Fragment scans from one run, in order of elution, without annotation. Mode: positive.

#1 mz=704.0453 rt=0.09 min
strong (>30%): 644.011
medium (5-30%): 83.025 226.949 450.934 622.045 645.015
weak (<5%): 282.988 513.182 580.664 587.646 643.369 643.944

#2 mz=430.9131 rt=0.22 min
strong (>30%): 98.916 224.862 226.864 226.951 232.896 397.003
medium (5-30%): 80.949 82.943 90.970 100.882 112.895 114.893 152.985 158.962 164.932 172.980 176.943 180.907 191.052 191.081 206.907 214.148 216.922 219.072 234.897 238.841 238.921 245.052 246.866 246.946 296.858 316.979 318.806 320.994 365.102 397.992

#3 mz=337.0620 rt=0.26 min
strong (>30%): 337.061
medium (5-30%): 204.025 279.057
weak (<5%): 104.992 110.046 114.099 124.035 132.003 138.049 146.022 147.031 160.034 160.054 162.051 175.047 178.009 189.066 190.010 190.073 196.986 203.078 203.115 205.053 213.059 217.057 218.054 219.030 220.004 221.055 221.087 232.932 233.052 235.075 241.935 247.069 293.071

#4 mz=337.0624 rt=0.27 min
strong (>30%): 337.063
medium (5-30%): 203.078 204.024 279.055
weak (<5%): 104.993 131.999 134.018 138.053 144.006 146.021 159.014 160.030 175.046 178.009 182.042 187.062 205.032 205.089 220.065 222.080 229.059 233.059 234.056 235.065 247.065 249.079 261.048 274.907 275.059 277.042 278.047 281.031 291.068 293.074 317.030 335.035

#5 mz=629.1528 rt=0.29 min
strong (>30%): 337.062
medium (5-30%): 315.079 338.065 629.151

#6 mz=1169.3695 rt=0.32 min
strong (>30%): 293.098
medium (5-30%): 294.101 585.191

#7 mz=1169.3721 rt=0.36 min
strong (>30%): 293.098
medium (5-30%): 294.103 585.190

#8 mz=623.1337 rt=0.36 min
strong (>30%): 331.045 540.005 623.136
medium (5-30%): 225.056 269.935 274.930 287.055 289.939 332.046 333.057 349.053 351.960 373.966 393.970 413.975 455.984 475.996 477.988 558.016
weak (<5%): 267.943 290.927 331.952 477.005

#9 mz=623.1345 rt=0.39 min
strong (>30%): 331.045 540.008 623.136
medium (5-30%): 225.054 269.041 287.056 305.068 331.951 332.047 349.057 352.944 393.971 413.978 415.970 475.987 477.988 558.017
weak (<5%): 227.925 267.944 289.945 290.934 333.052 457.985

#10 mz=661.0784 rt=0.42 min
strong (>30%): 315.081
medium (5-30%): 284.240 303.028 310.927 316.088 317.085 346.016 528.052
weak (<5%): 303.138 450.549

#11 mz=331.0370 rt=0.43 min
strong (>30%): 225.054 287.055 305.069
medium (5-30%): 98.971 121.988 124.009 132.079 132.105 137.080 144.997 154.053 172.032 174.045 179.050 181.064 185.092 200.943 216.021 226.053 226.867 243.060 251.034 269.049 271.019 285.040 305.016

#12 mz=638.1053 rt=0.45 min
strong (>30%): 160.063 293.098
medium (5-30%): 294.102

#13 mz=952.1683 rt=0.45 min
strong (>30%): 315.079 661.084
medium (5-30%): 293.095 294.100 295.107 316.081 375.006 628.035 629.131 660.094 662.084 663.080
weak (<5%): 369.004 480.916 658.088 659.905 870.728

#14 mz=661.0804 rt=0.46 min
strong (>30%): 315.081
medium (5-30%): 263.008 316.078 367.018 368.988 373.091 484.059 488.060 528.052 614.042 622.012
weak (<5%): 315.042 470.044 621.803

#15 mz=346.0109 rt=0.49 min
strong (>30%): 112.098 302.022
medium (5-30%): 100.958 105.932 112.956 114.000 130.966 143.935 148.969 155.997 159.966 170.049 170.997 171.023 173.981 183.996 188.004 201.986 202.002 212.025 230.003 230.037 243.008 258.034 261.017 294.867 301.970 303.026 344.012 346.010
weak (<5%): 215.032

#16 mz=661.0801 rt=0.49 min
strong (>30%): 315.079 661.088
medium (5-30%): 100.998 165.059 168.967 269.953 290.937 295.111 316.080 368.999 394.057 414.000 438.058 471.031 502.042 519.986 528.038 529.047 531.912 557.980 575.085 618.098

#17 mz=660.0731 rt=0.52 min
strong (>30%): 315.081
medium (5-30%): 105.998 182.045 196.943 311.942 313.148 316.082 366.149 495.005 523.458 525.527 528.038 557.078
weak (<5%): 427.052 529.060

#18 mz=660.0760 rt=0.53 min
strong (>30%): 315.079
medium (5-30%): 313.896 315.041 316.084 316.131 317.065 342.002 363.965 403.008 434.890 474.031 521.162 528.047 617.040
weak (<5%): 520.037

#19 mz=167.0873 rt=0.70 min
strong (>30%): 120.081
medium (5-30%): 121.083 167.090
weak (<5%): 131.049

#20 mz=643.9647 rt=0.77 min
strong (>30%): 247.039 368.988 414.966 450.823 464.825 496.886 496.950 499.866 507.823 549.841 602.015 603.881

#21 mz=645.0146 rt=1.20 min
strong (>30%): 432.918 448.797 452.213 464.783 516.873 520.710 522.792 552.933 574.836 598.893 615.908 616.761

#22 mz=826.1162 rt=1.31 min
strong (>30%): 622.032
medium (5-30%): 144.043 188.071 205.097 227.082 349.961 393.986 395.952 420.795 513.072 524.929 544.904 623.031 644.011 742.685 751.761
weak (<5%): 206.105 493.996 579.173 696.879

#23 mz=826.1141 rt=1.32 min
strong (>30%): 205.101 622.028
medium (5-30%): 188.070 206.097 249.064 560.992 589.061 621.920 623.053 717.151 719.406 731.660
weak (<5%): 207.070 207.113 227.079 420.794 539.971 623.013 732.865 767.824

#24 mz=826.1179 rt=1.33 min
strong (>30%): 205.097 622.027
medium (5-30%): 188.070 249.063 621.915 623.035 624.038
weak (<5%): 300.840 645.031

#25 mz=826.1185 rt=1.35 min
strong (>30%): 622.026
medium (5-30%): 188.069 189.061 205.096 227.075 540.011 623.029
weak (<5%): 206.100 621.962 624.031 624.883 777.565

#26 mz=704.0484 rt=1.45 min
strong (>30%): 644.009
medium (5-30%): 84.080 158.963 556.752 622.037 643.582 643.838 643.945 645.017 646.009 665.847
weak (<5%): 534.969 620.772 646.799

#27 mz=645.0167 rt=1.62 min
strong (>30%): 645.018
medium (5-30%): 204.914 442.768 552.854 572.829 577.882 590.752

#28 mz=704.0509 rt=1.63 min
strong (>30%): 644.011 645.023
medium (5-30%): 84.077 436.046 508.896 519.786 616.982 632.918 643.915 644.185 646.014 647.024
weak (<5%): 337.091 349.027 362.872 613.787 645.662 672.866

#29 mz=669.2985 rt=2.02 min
strong (>30%): 622.026
medium (5-30%): 84.082 175.035 223.110 289.145 333.938 442.200 443.170 534.969 582.695 606.269 623.037 623.681 624.038 659.332 669.303
weak (<5%): 482.235 541.016 592.956 611.845 621.922 622.564 640.310

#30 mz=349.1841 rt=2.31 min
strong (>30%): 349.181
medium (5-30%): 90.979 152.068 248.976 304.990
weak (<5%): 247.023 315.148

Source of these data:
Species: Homo sapiens
Instrument: maXis
Preparation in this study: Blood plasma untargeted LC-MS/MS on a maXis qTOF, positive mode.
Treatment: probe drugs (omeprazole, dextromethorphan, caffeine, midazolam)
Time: 480 min after dosing
Clinical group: after antibiotics
Material: blood plasma
Study: INN - Drug Metabolism Blood
